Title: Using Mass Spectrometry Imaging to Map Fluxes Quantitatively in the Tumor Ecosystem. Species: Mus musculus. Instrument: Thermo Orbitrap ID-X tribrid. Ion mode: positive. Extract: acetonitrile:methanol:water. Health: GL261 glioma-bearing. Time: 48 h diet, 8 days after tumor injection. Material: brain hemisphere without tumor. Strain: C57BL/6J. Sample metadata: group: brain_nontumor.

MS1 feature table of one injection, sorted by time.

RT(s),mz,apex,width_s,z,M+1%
766,130.966,4.2e3,8,-,-
766,277.972,3.8e3,88,-,-
766,154.123,3.3e3,71,-,-
766,214.087,2.9e3,55,-,-
766,152.107,2.6e3,45,-,-
766,277.128,2.5e3,43,-,-
766,262.144,2.4e3,35,-,-
766,416.865,2.3e3,55,-,-
766,276.926,2.2e3,43,-,-
766,141.066,2.1e3,31,-,-
766,435.930,2.1e3,29,-,-
768,80.049,1.2e4,12,-,-
768,121.086,1.1e4,10,-,-
768,114.091,8.9e3,8,-,-
768,131.118,8.6e3,18,-,-
768,158.154,7.3e3,88,-,-
768,72.081,6.9e3,37,-,-
768,86.060,6.2e3,14,-,-
768,111.092,5.5e3,14,-,-
768,93.040,4.8e3,33,-,-
768,97.991,4.6e3,12,-,-
768,86.096,4.6e3,12,-,-
768,118.065,4.5e3,25,-,-
768,130.086,4.5e3,24,-,-
768,170.118,4.4e3,22,-,-
768,151.061,4.4e3,104,-,-
768,84.044,4.2e3,16,-,-
768,195.088,4.2e3,45,-,-
768,618.790,4.1e3,35,-,-
768,130.050,3.5e3,35,-,-
768,126.091,2.9e3,21,-,-
768,144.065,2.8e3,8,-,-
768,138.066,2.8e3,88,-,-
768,400.244,2.6e3,25,-,-
768,273.917,2.6e3,23,-,-
768,127.087,2.3e3,43,-,-
768,476.852,2.2e3,59,-,-
768,146.081,2.1e3,18,-,-
768,228.123,2.0e3,31,-,-
770,276.930,2.3e4,211,-,-
770,158.958,1.3e4,12,-,-
770,396.887,8.3e3,159,-,-
770,139.018,6.4e3,21,-,-
770,113.107,5.8e3,16,-,-
770,220.931,5.5e3,35,-,-
770,240.142,5.5e3,55,-,-
770,116.071,5.4e3,14,-,-
770,199.180,5.4e3,20,-,-
770,89.060,5.2e3,27,-,-
770,236.909,5.0e3,53,-,-
770,596.821,3.9e3,37,-,-
770,100.112,3.7e3,18,-,-
770,154.086,3.5e3,25,-,-
770,91.054,3.2e3,35,-,-
770,172.097,2.7e3,35,-,-
770,294.155,2.5e3,45,-,-
770,196.080,2.5e3,45,-,-
770,375.920,2.1e3,16,-,-
770,594.832,2.0e3,104,-,-
772,574.839,7.0e3,53,-,-
772,145.985,6.7e3,10,-,-
772,173.081,4.9e3,14,-,-
772,194.117,3.2e3,57,-,-
772,198.149,2.8e3,98,-,-
772,154.061,2.5e3,59,-,-
772,204.089,2.1e3,14,-,-
774,194.085,4.5e4,86,-,-
774,128.953,1.3e4,14,-,-
774,131.118,8.1e3,12,-,-
774,105.045,5.5e3,10,-,-
774,116.002,5.0e3,14,-,-
774,130.966,3.9e3,20,-,-
774,244.191,3.3e3,53,-,-
774,383.217,2.8e3,21,-,-
774,258.145,2.6e3,41,-,-
774,124.087,2.5e3,126,-,-
774,259.117,2.4e3,43,-,-
774,538.815,2.3e3,21,-,-
774,115.069,2.1e3,12,-,-
776,748.827,8.0e3,116,-,-
776,132.102,7.6e3,49,-,-
776,141.051,7.3e3,8,-,-
776,157.028,7.2e3,18,-,-
776,110.060,3.9e3,69,-,-
776,99.055,3.8e3,29,-,-
776,100.039,3.2e3,130,-,-
776,100.024,2.9e3,35,-,-
776,434.846,2.4e3,14,-,-
776,295.937,2.3e3,16,-,-
778,239.139,4.0e4,66,-,-
778,572.863,2.5e4,149,-,-
778,438.855,2.0e4,59,-,-
778,87.044,1.8e4,45,-,-
778,130.159,1.1e4,29,-,-
778,236.950,9.6e3,90,-,-
778,191.091,9.4e3,29,-,-
778,280.902,8.6e3,27,-,-
778,460.837,8.0e3,14,-,-
778,770.809,6.9e3,12,-,-
778,105.055,6.4e3,21,-,-
